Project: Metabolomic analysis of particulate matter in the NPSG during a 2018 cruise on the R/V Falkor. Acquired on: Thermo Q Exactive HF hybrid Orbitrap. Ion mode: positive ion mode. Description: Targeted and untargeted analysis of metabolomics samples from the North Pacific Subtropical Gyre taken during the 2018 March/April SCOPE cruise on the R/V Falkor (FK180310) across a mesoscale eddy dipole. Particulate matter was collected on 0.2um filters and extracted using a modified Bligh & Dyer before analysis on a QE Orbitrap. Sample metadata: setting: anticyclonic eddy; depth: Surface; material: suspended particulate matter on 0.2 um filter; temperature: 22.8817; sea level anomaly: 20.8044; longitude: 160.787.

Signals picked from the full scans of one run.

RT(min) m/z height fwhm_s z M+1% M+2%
6.98 143.011 5.8e4 23 - - -
6.98 105.074 5.4e4 6 - - -
6.98 126.091 5.3e4 8 - - -
6.99 179.143 7.2e4 84 - - -
6.99 157.028 6.7e4 35 - - -
6.99 149.043 6.3e4 11 - - -
6.99 243.159 5.9e4 53 - - -
6.99 84.081 5.7e4 14 - - -
6.99 199.006 5.7e4 16 - - -
6.99 237.112 5.5e4 26 - - -
7.01 152.047 5.7e4 6 - - -
7.01 125.130 5.5e4 7 - - -
7.02 167.068 8.8e4 90 - - -
7.02 448.254 7.7e4 33 - - -
7.02 144.085 6.3e4 5 - - -
7.02 258.170 6.1e4 9 - - -
7.02 271.191 5.9e4 8 - - -
7.04 194.085 1.2e5 42 - - -
7.04 269.011 9.1e4 60 - - -
7.04 103.087 6.8e4 23 - - -
7.04 295.190 6.6e4 31 - - -
7.04 331.175 5.7e4 5 - - -
7.04 325.164 5.0e4 11 - - -
7.05 158.154 2.2e5 82 - - -
7.05 182.024 7.9e4 67 - - -
7.05 396.223 5.9e4 16 - - -
7.07 313.000 1.4e5 48 - - -
7.07 239.021 1.2e5 44 - - -
7.07 153.127 7.3e4 41 - - -
7.07 113.096 7.1e4 62 - - -
7.07 149.133 6.5e4 35 - - -
7.08 183.028 2.9e5 84 - - -
7.08 228.135 1.1e5 13 - - -
7.08 198.124 1.0e5 16 - - -
7.08 191.074 1.0e5 15 - - -
7.08 410.275 6.5e4 8 - - -
7.08 201.039 6.3e4 9 - - -
7.08 247.166 5.8e4 32 - - -
7.10 199.041 2.0e5 52 - - -
7.10 237.987 8.5e4 26 - - -
7.10 207.138 7.8e4 26 - - -
7.10 169.069 7.1e4 53 - - -
7.10 381.230 6.6e4 23 - - -
7.10 221.023 6.6e4 29 - - -
7.11 122.071 7.3e4 22 - - -
7.11 232.118 5.9e4 56 - - -
7.11 271.116 5.7e4 18 - - -
7.11 112.087 5.7e4 12 - - -
7.11 140.004 5.6e4 11 - - -
7.11 203.092 5.2e4 10 - - -
7.13 160.133 1.5e5 19 - - -
7.13 116.002 6.6e4 15 - - -
7.13 184.105 6.3e4 46 - - -
7.13 167.047 6.2e4 16 - - -
7.13 402.249 6.2e4 30 - - -
7.13 388.232 6.1e4 6 - - -
7.13 278.211 5.2e4 9 - - -
7.14 225.021 1.9e5 84 - - -
7.14 432.259 7.3e4 54 - - -
7.14 344.207 6.9e4 17 - - -
7.14 90.055 6.8e4 75 - - -
7.14 151.035 6.7e4 75 - - -
7.14 363.221 6.2e4 9 - - -
7.14 140.071 6.1e4 48 - - -
7.14 212.136 5.5e4 7 - - -
7.16 87.056 5.7e4 33 - - -
7.17 182.077 1.6e5 97 - - -
7.17 259.118 6.7e4 92 - - -
7.17 83.050 6.1e4 68 - - -
7.21 172.181 6.7e4 116 - - -
7.21 99.092 5.8e4 5 - - -
7.22 223.096 6.4e4 15 - - -
7.22 167.118 5.9e4 16 - - -
7.22 268.154 5.7e4 22 - - -
7.22 259.154 5.2e4 19 - - -
7.25 84.012 1.0e5 98 - - -
7.25 170.089 9.3e4 479 - - -
7.27 194.118 2.6e5 542 - - -
7.27 123.117 1.9e5 65 - - -
7.27 102.067 9.3e4 14 - - -
7.27 73.077 7.8e4 38 - - -
7.27 258.170 6.0e4 13 - - -
7.28 282.279 2.6e5 375 - - -
7.28 237.148 1.0e5 75 - - -
7.28 140.107 7.1e4 141 - - -
7.28 167.143 6.8e4 66 - - -
7.28 251.164 6.6e4 31 - - -
7.28 147.092 6.6e4 57 - - -
7.28 134.081 5.3e4 13 - - -
7.28 140.143 5.1e4 19 - - -
7.28 278.211 4.9e4 5 - - -
7.30 165.063 8.0e4 22 - - -
7.30 116.002 6.1e4 7 - - -
7.30 344.206 5.3e4 5 - - -
7.30 83.086 4.6e4 7 - - -
7.30 154.050 4.6e4 6 - - -
7.31 178.107 1.7e5 19 - - -
7.31 156.079 5.9e4 11 - - -
7.31 366.249 5.1e4 5 - - -
7.33 357.191 5.6e4 4 - - -
7.36 165.063 5.5e4 6 - - -
7.37 157.042 9.4e4 16 - - -
7.39 245.991 1.3e5 28 - - -
7.39 289.084 1.2e5 15 - - -
7.39 223.064 8.5e4 15 - - -
7.39 284.149 5.3e4 19 - - -
7.39 143.011 5.1e4 6 - - -
7.40 196.097 1.2e5 209 - - -
7.40 395.759 7.7e4 25 - - -
7.40 289.164 7.3e4 39 - - -
7.40 153.066 6.2e4 6 - - -
7.40 130.050 5.9e4 25 - - -
7.40 368.228 5.4e4 11 - - -
7.40 301.882 5.3e4 18 - - -
7.40 88.040 5.0e4 16 - - -
7.42 200.092 4.9e4 7 - - -
7.43 85.065 6.4e4 63 - - -
7.43 119.069 5.2e4 19 - - -
7.43 391.284 4.8e4 9 - - -
7.45 284.099 6.7e4 11 - - -
7.45 149.133 6.1e4 50 - - -
7.45 101.079 5.1e4 26 - - -
7.45 140.079 5.0e4 6 - - -
7.45 299.185 4.9e4 6 - - -
7.46 285.904 2.6e5 27 - - -
7.46 176.128 2.4e5 16 - - -
7.46 299.884 1.1e5 26 - - -
7.46 243.993 1.1e5 34 - - -
7.46 188.951 6.9e4 27 - - -
7.46 84.081 5.4e4 14 - - -
7.46 278.211 4.4e4 9 - - -
7.48 281.909 1.9e5 26 - - -
7.48 204.964 1.8e5 32 - - -
7.48 200.933 1.4e5 32 - - -
7.48 397.757 1.1e5 26 - - -
7.48 114.987 1.1e5 17 - - -
7.48 242.946 9.4e4 36 - - -
7.48 116.985 9.1e4 21 - - -
7.48 373.095 8.9e4 16 - - -
7.48 399.755 8.3e4 26 - - -
7.48 76.103 7.8e4 13 - - -
7.48 366.051 7.5e4 11 - - -
7.48 165.063 7.5e4 17 - - -
7.48 347.886 6.9e4 29 - - -
7.48 226.946 5.8e4 15 - - -
7.48 140.071 5.8e4 20 - - -
7.48 159.117 5.6e4 15 - - -
7.48 97.040 4.9e4 9 - - -
7.49 202.966 1.6e5 34 - - -
7.49 117.074 1.5e5 16 - - -
7.49 242.880 1.0e5 30 - - -
7.49 207.068 7.0e4 12 - - -
7.49 318.155 6.0e4 7 - - -
7.51 99.092 4.9e4 8 - - -
7.52 339.833 8.5e4 32 - - -
7.52 181.127 8.1e4 20 - - -
7.54 246.097 1.3e5 19 - - -
7.54 341.831 1.0e5 31 - - -
7.54 154.072 9.9e4 18 - - -
7.54 288.862 8.2e4 29 - - -
7.54 184.133 6.1e4 16 - - -
7.54 297.886 6.1e4 11 - - -
7.55 126.895 4.8e4 6 - - -
7.58 258.924 5.5e4 10 - - -
7.62 260.922 5.2e4 12 - - -
7.63 349.884 5.0e4 18 - - -
7.65 285.971 1.2e5 42 - - -
7.65 225.079 7.8e4 19 - - -
7.65 268.154 6.8e4 11 - - -
7.65 244.878 5.2e4 19 - - -
7.65 184.097 5.1e4 12 - - -
7.65 119.069 4.9e4 20 - - -
7.65 230.175 4.8e4 15 - - -
7.66 202.931 1.2e5 32 - - -
7.66 125.045 1.2e5 113 - - -
7.66 244.944 1.1e5 39 - - -
7.66 83.015 8.7e4 90 - - -
7.66 168.044 8.3e4 79 - - -
7.66 200.128 6.0e4 71 - - -
7.66 116.002 6.0e4 29 - - -
7.66 145.985 5.7e4 11 - - -
7.68 198.089 2.1e5 16 - - -
7.68 283.973 9.6e4 37 - - -
7.68 142.054 8.7e4 91 - - -
7.68 378.249 6.5e4 34 - - -
7.68 187.108 6.3e4 12 - - -
7.68 159.117 5.1e4 11 - - -
7.69 157.097 6.8e4 15 - - -
7.69 214.107 6.0e4 11 - - -
7.71 259.129 6.4e4 12 - - -
7.71 295.190 6.0e4 16 - - -
7.71 258.170 5.8e4 21 - - -
7.71 244.118 5.1e4 7 - - -
7.71 139.086 5.1e4 15 - - -
7.72 247.166 6.4e4 45 - - -
7.72 331.175 6.4e4 19 - - -
7.72 285.133 6.1e4 14 - - -
7.72 142.086 6.1e4 33 - - -
7.72 126.091 5.6e4 11 - - -
7.72 237.112 5.3e4 8 - - -
7.72 243.159 4.8e4 18 - - -
7.74 146.081 2.0e5 62 - - -
7.74 450.270 6.0e4 8 - - -
7.74 185.154 5.9e4 37 - - -
7.74 88.040 5.7e4 14 - - -
7.74 96.045 5.3e4 17 - - -
7.75 100.025 2.5e5 86 - - -
7.75 151.148 8.4e4 150 - - -
7.75 152.074 8.4e4 14 - - -
7.75 220.118 7.1e4 40 - - -
7.75 157.028 6.7e4 31 - - -
7.75 313.143 6.1e4 20 - - -
7.75 251.164 5.9e4 17 - - -
7.75 391.284 5.9e4 23 - - -
7.75 183.113 5.6e4 46 - - -
7.75 221.117 5.5e4 15 - - -
7.75 271.116 5.5e4 10 - - -
7.75 127.112 5.2e4 20 - - -
7.75 344.207 5.1e4 21 - - -
7.77 207.138 7.5e4 37 - - -
7.77 177.058 6.8e4 12 - - -
7.77 402.248 6.0e4 10 - - -
7.77 283.283 5.8e4 14 - - -
7.77 275.149 5.7e4 19 - - -
7.77 227.018 5.3e4 6 - - -
7.77 111.067 5.0e4 8 - - -
7.78 129.102 2.8e5 209 - - -
7.78 165.051 1.9e5 80 - - -
7.78 182.094 1.2e5 19 - - -
7.78 187.144 8.9e4 186 - - -
7.78 223.097 5.8e4 17 - - -
7.80 161.063 1.3e5 18 - - -
7.80 134.081 1.2e5 42 - - -
7.80 173.081 6.5e4 57 - - -
7.80 153.127 5.4e4 29 - - -
7.80 297.049 5.2e4 4 - - -
7.80 271.190 4.8e4 6 - - -
7.81 172.133 1.0e5 30 - - -
7.81 190.144 9.3e4 12 - - -
7.81 179.054 8.4e4 95 - - -
7.81 165.064 8.1e4 25 - - -
7.81 303.937 6.6e4 15 - - -
7.81 167.047 6.3e4 42 - - -
7.81 300.180 6.1e4 18 - - -
7.83 201.039 7.1e4 33 - - -
7.83 251.985 6.6e4 15 - - -
7.83 222.149 6.4e4 49 - - -
7.83 432.259 5.3e4 7 - - -
7.84 130.050 5.9e4 11 - - -
7.84 138.066 4.7e4 5 - - -
7.86 223.977 2.2e5 382 - - -
7.86 329.196 6.0e4 10 - - -
7.86 241.004 5.3e4 8 - - -
7.87 126.041 9.5e4 112 - - -
7.87 176.092 7.7e4 40 - - -
7.87 255.935 6.2e4 25 - - -
7.87 97.040 5.8e4 57 - - -
7.87 96.089 4.9e4 10 - - -
7.89 113.071 5.8e4 13 - - -
7.90 73.077 9.1e4 26 - - -
7.90 102.067 7.5e4 8 - - -
7.92 117.102 5.8e4 11 - - -
7.93 376.197 5.6e4 29 - - -
7.93 278.212 4.8e4 5 - - -
7.95 242.021 9.0e4 31 - - -
7.96 200.994 1.3e5 38 - - -
7.96 112.040 7.9e4 64 - - -
7.96 159.117 5.1e4 7 - - -
7.98 96.045 5.4e4 10 - - -
7.98 223.096 4.7e4 12 - - -
8.01 183.037 9.8e4 33 - - -
8.02 798.969 6.8e4 13 - - -
8.02 169.069 5.4e4 11 - - -
8.02 126.091 5.1e4 27 - - -
8.02 149.082 5.0e4 10 - - -
8.02 261.133 3.9e4 5 - - -
8.04 240.023 1.6e5 35 - - -
8.04 196.933 7.3e4 36 - - -
8.04 802.964 7.3e4 17 - - -
8.05 237.959 2.3e5 41 - - -
8.05 148.043 1.4e5 15 - - -
8.07 198.997 1.9e5 37 - - -
8.07 151.042 1.2e5 19 - - -
8.07 241.954 1.1e5 43 - - -
8.07 251.933 8.6e4 35 - - -
8.07 153.066 4.6e4 8 - - -
8.07 295.191 4.5e4 10 - - -
8.08 333.879 9.2e4 42 - - -
8.08 214.975 8.9e4 24 - - -
8.08 103.087 6.6e4 43 - - -
8.08 268.155 5.0e4 16 - - -
8.08 287.149 4.8e4 11 - - -
8.08 95.546 4.2e4 10 - - -
8.10 152.057 5.4e4 21 - - -
8.10 216.963 4.8e4 15 - - -
8.10 253.931 4.7e4 20 - - -
8.12 257.990 1.3e5 55 - - -
8.12 198.930 9.9e4 40 - - -
8.12 800.967 6.4e4 20 - - -
8.12 151.035 5.1e4 9 - - -
8.12 394.243 4.6e4 5 - - -
8.13 157.170 2.2e5 29 - - -
8.13 198.040 4.6e4 9 - - -
8.15 133.101 5.6e4 17 - - -
8.15 227.933 5.5e4 29 - - -
8.15 177.091 5.1e4 9 - - -
8.15 99.092 4.8e4 25 - - -
8.15 214.943 4.7e4 29 - - -
8.16 178.123 1.3e5 55 - - -
8.16 259.987 1.2e5 55 - - -
8.16 383.997 9.5e4 49 - - -
8.16 114.055 6.7e4 21 - - -
8.16 331.882 5.3e4 15 - - -
8.16 251.128 4.9e4 23 - - -
8.18 182.081 1.8e5 26 - - -
8.21 335.876 8.6e4 31 - - -
8.21 183.113 4.1e4 5 - - -
8.22 63.027 2.3e5 19 - - -
8.22 763.008 1.3e5 44 - - -
8.22 84.081 6.5e4 34 - - -
8.24 210.907 5.5e4 31 - - -
8.24 167.070 5.3e4 34 - - -
8.24 226.144 4.7e4 7 - - -
8.24 253.180 4.5e4 7 - - -
8.24 202.108 4.2e4 14 - - -
8.25 116.985 5.7e4 40 - - -
8.25 223.096 5.7e4 5 - - -
8.25 149.133 4.4e4 9 - - -
8.25 90.055 4.3e4 9 - - -
8.27 88.040 4.5e4 6 - - -
8.28 271.129 7.0e4 13 - - -
8.28 191.074 6.1e4 15 - - -
8.28 103.087 5.0e4 4 - - -
8.30 147.121 1.2e5 25 - - -
8.30 114.987 6.4e4 37 - - -
8.30 124.037 5.0e4 8 - - -
8.31 761.011 2.7e5 43 - - -
8.31 82.053 4.4e4 7 - - -
8.31 490.004 4.4e4 20 - - -
8.33 160.133 1.8e5 20 - - -
8.33 185.034 5.1e4 11 - - -
8.34 242.223 1.4e5 17 - - -
8.34 272.186 4.6e4 10 - - -
8.37 268.154 4.3e4 8 - - -
8.39 158.118 5.4e4 38 - - -
8.39 161.033 4.9e4 19 - - -
8.40 382.000 1.0e5 42 - - -
8.40 574.035 7.0e4 40 - - -
8.40 239.164 4.8e4 13 - - -
8.40 96.045 4.3e4 14 - - -
8.40 364.196 4.2e4 6 - - -
8.42 753.023 1.7e5 48 - - -
8.42 198.965 1.3e5 70 - - -
8.42 222.991 6.6e4 38 - - -
8.42 95.049 6.4e4 20 - - -
8.42 148.097 4.2e4 14 - - -
8.43 735.042 6.9e4 31 - - -
8.43 577.031 5.2e4 7 - - -
8.43 105.045 4.0e4 7 - - -
8.45 765.005 5.0e4 10 - - -
8.45 229.107 4.1e4 13 - - -
8.46 294.885 4.2e4 5 - - -
8.48 143.154 1.0e5 25 - - -
8.48 722.016 5.3e4 12 - - -
8.48 290.269 4.8e4 13 - - -
8.48 341.196 4.7e4 16 - - -
8.48 128.071 4.7e4 5 - - -
8.48 99.092 4.1e4 8 - - -
8.51 196.933 4.1e4 6 - - -
8.52 151.042 5.5e4 11 - - -
8.55 311.185 4.5e4 9 - - -
8.55 218.139 4.2e4 16 - - -
8.58 736.039 6.3e4 29 - - -
8.60 226.144 5.4e4 17 - - -
8.60 141.067 4.0e4 14 - - -
8.62 200.962 9.4e4 70 - - -
8.62 575.034 7.2e4 40 - - -
8.62 95.049 5.2e4 6 - - -
8.62 174.004 4.6e4 8 - - -
8.62 164.107 4.4e4 11 - - -
8.62 335.877 4.0e4 7 - - -
8.68 140.082 4.7e4 6 - - -
8.69 246.097 2.6e5 20 - - -
8.69 722.015 7.4e4 40 - - -
8.69 345.003 5.4e4 38 - - -
8.69 122.071 4.6e4 5 - - -
8.71 90.055 7.3e4 10 - - -
8.71 247.166 6.2e4 41 - - -
8.72 217.107 4.8e4 9 - - -
8.72 95.049 4.7e4 25 - - -
8.72 151.042 4.5e4 6 - - -
8.72 239.164 4.4e4 6 - - -
8.72 129.091 3.8e4 11 - - -
8.74 151.075 5.2e4 7 - - -
8.74 242.139 4.9e4 27 - - -
8.74 356.279 4.6e4 7 - - -
8.77 215.092 4.3e4 17 - - -
8.78 259.129 2.6e5 11 - - -
8.78 343.006 5.9e4 46 - - -
8.78 366.499 5.4e4 9 - - -
